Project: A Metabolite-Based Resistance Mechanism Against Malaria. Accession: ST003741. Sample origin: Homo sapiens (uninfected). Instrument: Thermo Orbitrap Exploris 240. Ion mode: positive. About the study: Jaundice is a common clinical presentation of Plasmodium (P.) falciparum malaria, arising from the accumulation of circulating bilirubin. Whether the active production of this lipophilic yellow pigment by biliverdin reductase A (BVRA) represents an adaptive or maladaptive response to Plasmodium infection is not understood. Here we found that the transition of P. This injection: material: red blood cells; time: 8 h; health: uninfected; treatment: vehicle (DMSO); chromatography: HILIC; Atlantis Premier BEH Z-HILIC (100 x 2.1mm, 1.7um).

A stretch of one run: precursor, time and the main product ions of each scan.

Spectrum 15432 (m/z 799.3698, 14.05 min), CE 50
767.4407:100

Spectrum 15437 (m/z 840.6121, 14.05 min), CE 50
430.7236:86 772.4175:100 779.1367:72 797.3853:76

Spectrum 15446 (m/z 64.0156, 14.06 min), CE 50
55.2028:100

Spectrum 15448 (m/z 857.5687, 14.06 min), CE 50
856.9791:100 4400.1006:86

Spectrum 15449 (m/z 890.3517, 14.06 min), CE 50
412.2269:50 524.2486:51 527.8040:35 553.3111:35 563.3041:40 592.3279:34 637.3365:50 654.3616:99 767.4398:100 768.4508:59 772.9197:40 866.4982:45

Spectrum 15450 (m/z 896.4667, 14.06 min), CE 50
710.1106:100 815.3295:98 823.0123:93

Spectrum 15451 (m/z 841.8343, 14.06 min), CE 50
401.1521:39 486.8384:43 540.2526:47 541.2857:44 621.3451:46 654.3572:100 749.4313:46 767.4484:85

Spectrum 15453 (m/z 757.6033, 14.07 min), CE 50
400.1619:100 696.3456:96

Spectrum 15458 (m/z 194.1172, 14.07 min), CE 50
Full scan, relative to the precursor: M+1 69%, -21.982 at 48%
58.0652:24 107.0493:24 135.0442:100 194.1176:62

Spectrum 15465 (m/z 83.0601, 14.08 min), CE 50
42.0338:100 83.0605:30

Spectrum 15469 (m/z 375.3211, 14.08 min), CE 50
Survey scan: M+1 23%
65.6739:67 96.6468:58 122.1184:67 228.4321:100 237.5916:60 345.3708:61

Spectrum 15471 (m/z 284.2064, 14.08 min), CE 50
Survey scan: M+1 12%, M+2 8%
56.8034:77 59.9342:75 120.3124:86 131.9772:90 170.4554:74 179.6010:88 223.1881:100 225.3358:82

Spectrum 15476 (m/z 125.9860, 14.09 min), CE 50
45.9285:40 84.9595:75 102.0564:38 108.0447:100

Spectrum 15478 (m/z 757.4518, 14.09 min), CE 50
467.3188:100

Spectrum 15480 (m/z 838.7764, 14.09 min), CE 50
551.8723:100 667.3913:99

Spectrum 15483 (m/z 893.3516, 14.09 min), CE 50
712.3810:100

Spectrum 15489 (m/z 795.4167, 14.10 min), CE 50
98.2994:94 110.0720:84 114.7783:85 134.8460:88 164.3775:82 174.7097:99 185.2516:95 228.4231:88 230.8432:93 231.5173:88 392.5363:100

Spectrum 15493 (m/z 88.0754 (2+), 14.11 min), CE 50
43.0179:28 43.8065:10 70.0652:60 88.0756:100

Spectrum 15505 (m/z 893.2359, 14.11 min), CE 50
891.1208:100

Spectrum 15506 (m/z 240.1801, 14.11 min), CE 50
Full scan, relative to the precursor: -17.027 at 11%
57.0177:93 76.9296:89 92.8296:92 129.2758:100

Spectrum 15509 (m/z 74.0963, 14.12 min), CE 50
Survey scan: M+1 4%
46.0651:10 74.0964:100

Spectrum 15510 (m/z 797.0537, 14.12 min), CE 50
553.3096:86 654.3661:100 693.3821:47 767.4485:76 781.4182:70 794.0716:49

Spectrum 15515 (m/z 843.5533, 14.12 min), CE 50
654.3693:100

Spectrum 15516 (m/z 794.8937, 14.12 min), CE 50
113.4876:98 150.6105:83 542.1494:100

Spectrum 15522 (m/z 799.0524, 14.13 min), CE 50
942.4834:99 1033.7076:100

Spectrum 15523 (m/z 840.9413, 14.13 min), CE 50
467.1844:61 477.2494:42 538.2217:48 553.3086:74 571.3457:35 624.6725:36 654.3588:100 655.3622:53 763.7682:43 767.4410:69 768.4344:46 798.4488:47 836.7018:37

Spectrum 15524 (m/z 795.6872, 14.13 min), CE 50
105.8764:88 110.0711:100 121.3180:92

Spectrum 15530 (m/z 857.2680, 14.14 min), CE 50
433.9301:100

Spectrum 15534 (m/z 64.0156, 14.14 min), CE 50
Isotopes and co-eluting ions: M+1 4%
44.7744:89 45.5570:89 46.2104:79 47.0816:78 54.2524:100 55.8159:92

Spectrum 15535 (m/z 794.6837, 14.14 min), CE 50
84.0805:97 110.0716:94 197.9479:91 628.6271:100 638.3153:93
